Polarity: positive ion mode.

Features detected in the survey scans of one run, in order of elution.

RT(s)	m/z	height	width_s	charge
593	184.987	2.3e1	3	-
594	130.012	1.9e1	31	-
594	116.976	1.2e1	3	-
594	139.990	3.5e1	7	-
595	165.991	1.1e1	6	-
596	111.523	1.8e1	10	-
596	141.002	1.1e1	5	-
596	417.219	1.2e1	7	-
597	101.075	1.0e1	5	-
597	125.966	6.1e0	4	-
598	110.526	6.1e0	3	-
598	143.044	6.1e0	3	-
599	130.972	4.7e1	21	-
600	139.991	2.8e1	8	-
602	143.966	1.8e1	7	-
602	204.965	6.1e0	2	-
603	159.966	1.5e1	9	-
604	110.023	3.6e1	38	-
604	182.978	3.3e1	4	-
605	186.961	4.5e1	4	-
605	141.963	3.6e1	7	-
605	111.987	1.7e1	15	-
605	112.525	9.1e0	5	-
605	102.024	8.1e0	5	-
606	258.875	1.2e1	3	-
607	115.969	2.1e1	11	-
607	460.250	1.4e1	13	-
607	100.019	8.1e0	11	-
607	137.982	7.6e0	3	-
607	125.969	6.1e0	3	-
608	126.961	6.8e0	9	-
609	112.519	1.1e1	3	-
609	144.987	7.1e0	4	-
609	447.240	6.1e0	7	-
610	139.991	3.2e1	5	-
610	303.872	1.2e1	3	-
611	318.293	9.1e0	3	-
611	361.301	8.1e0	5	-
612	111.522	2.2e1	4	-
612	297.234	1.2e1	7	-
612	112.523	1.0e1	3	-
612	143.961	1.5e1	6	-
612	390.297	1.3e1	3	-
613	135.120	2.1e1	2	-
613	130.011	1.9e1	8	-
613	366.131	1.5e1	5	-
613	159.971	1.3e1	5	-
613	116.975	6.2e0	3	-
614	346.285	4.6e1	13	-
614	111.985	2.0e1	7	-
614	143.966	1.9e1	3	-
615	376.292	7.1e0	4	-
616	115.973	2.5e1	4	-
616	659.309	2.5e1	9	-
616	404.321	1.7e1	3	-
617	169.975	1.3e1	3	-
618	367.132	2.6e1	7	-
618	184.986	1.9e1	8	-
618	241.884	1.7e1	5	-
619	130.008	1.9e1	2	-
619	115.968	2.3e1	10	-
619	110.521	6.1e0	4	-
620	694.345	4.3e1	5	-
620	154.994	2.2e1	6	-
620	368.135	2.0e1	5	2
620	112.520	1.3e1	7	-
620	113.024	1.2e1	4	-
620	126.966	7.1e0	3	-
620	110.022	3.1e1	16	-
621	497.288	4.7e1	5	-
621	366.125	2.1e1	4	-
621	391.305	1.0e1	8	-
621	117.963	9.1e0	3	-
622	169.981	1.6e1	2	-
622	184.982	2.9e1	4	-
622	660.322	1.6e1	10	-
622	111.990	1.4e1	5	-
623	390.307	3.3e1	5	-
623	158.006	3.1e1	8	-
623	701.308	2.1e1	4	-
623	114.972	8.1e0	4	-
623	128.956	3.9e1	18	-
624	498.288	1.1e1	4	-
624	425.264	1.0e1	8	-
624	476.251	3.2e1	9	-
624	730.244	2.9e1	6	-
624	182.975	2.5e1	5	-
624	100.014	7.5e0	10	-
625	112.525	1.6e1	6	-
626	261.219	1.8e1	5	-
626	477.249	1.6e1	3	-
628	159.972	1.1e1	4	-
629	111.524	2.2e1	10	-
629	154.991	2.0e1	7	-
629	101.078	1.1e1	7	-
629	112.520	9.1e0	6	-
629	367.634	1.7e1	3	-
629	102.018	1.2e1	7	-
629	732.234	1.0e1	3	-
629	145.933	7.7e0	8	-
629	101.072	7.1e0	5	-
630	516.299	1.0e1	3	-
630	515.279	2.3e1	5	-
630	115.967	1.7e1	3	-
630	779.239	6.1e0	4	-
631	731.245	4.6e1	6	-
631	100.514	2.9e1	73	-
631	262.219	1.2e1	5	-
631	668.276	5.7e0	5	-
631	367.134	4.6e1	8	-
632	705.286	1.4e1	5	-
632	569.212	1.1e1	6	-
632	113.018	1.6e1	16	-
632	366.135	1.5e1	4	-
633	335.242	3.2e1	3	-
633	336.252	1.3e1	5	-
634	223.986	1.1e1	5	-
634	568.210	6.9e0	4	-
634	165.987	1.1e1	5	-
634	229.142	9.1e0	7	-
635	309.201	1.0e1	5	-
635	286.109	1.0e1	7	-
636	497.283	4.1e1	3	-
636	515.297	2.6e1	10	-
636	520.280	2.5e1	5	-
636	706.295	1.6e1	4	-
636	595.237	1.1e1	5	-
636	732.251	2.6e1	3	-
636	143.964	2.1e1	4	-
636	577.232	7.8e0	5	-
638	368.128	2.8e1	5	2
638	141.961	3.9e1	7	-
638	497.291	2.7e1	4	-
638	139.025	6.1e0	5	-
639	158.008	2.7e1	5	-
639	184.980	1.6e1	5	-
639	471.056	7.1e0	6	-
639	140.959	6.1e0	4	-
639	111.984	1.6e1	5	-
639	169.981	1.5e1	11	-
639	337.269	1.2e1	4	-
639	102.021	1.1e1	6	-
639	114.967	7.5e0	4	-
640	569.201	1.4e1	8	-
640	154.994	2.5e1	3	-
641	335.240	3.8e1	4	-
641	158.006	2.5e1	3	-
641	497.283	2.4e1	4	-
641	705.299	1.9e1	4	-
641	101.077	1.0e1	2	-
641	618.211	8.1e0	5	-
641	275.205	6.1e0	3	-
641	130.969	3.2e1	4	-
641	269.167	1.0e1	5	-
642	241.880	1.5e1	6	-
642	130.011	1.6e1	12	-
642	159.966	1.0e1	7	-
643	112.966	1.3e1	7	-
643	110.524	6.4e0	7	-
643	139.991	3.6e1	13	-
644	156.992	1.2e1	3	-
644	144.990	6.1e0	5	-
644	828.287	7.1e0	2	-
645	137.971	8.1e0	3	-
645	143.039	7.1e0	5	-
646	492.239	1.6e1	7	-
646	112.519	1.1e1	5	-
646	757.357	9.1e0	5	-
646	130.972	3.6e1	24	-
646	111.526	2.0e1	24	-
647	117.965	9.1e0	8	-
647	144.984	1.2e1	5	-
647	101.513	6.1e0	2	-
648	520.254	4.9e1	6	-
648	141.961	4.6e1	4	-
648	153.979	1.0e1	6	-
649	540.289	1.1e1	4	-
650	143.964	2.1e1	5	-
650	492.243	1.7e1	3	-
650	452.220	1.6e1	5	-
650	775.384	2.2e1	10	-
653	186.958	3.7e1	9	-
653	113.016	7.1e0	3	-
653	110.521	7.1e0	3	-
654	114.966	5.8e0	6	-
655	577.237	2.0e1	6	-
655	176.972	6.1e0	4	-
656	141.001	1.4e1	5	-
656	278.215	4.5e1	3	-
656	101.078	1.2e1	12	-
657	102.022	1.3e1	2	-
657	101.074	1.0e1	14	-
657	830.265	6.1e0	3	-
657	113.971	4.3e1	5	-
657	158.003	3.4e1	11	-
657	829.278	1.1e1	4	-
657	102.136	6.9e0	4	-
658	351.127	1.0e1	5	-
659	112.524	1.5e1	5	-
659	140.960	9.0e0	7	-
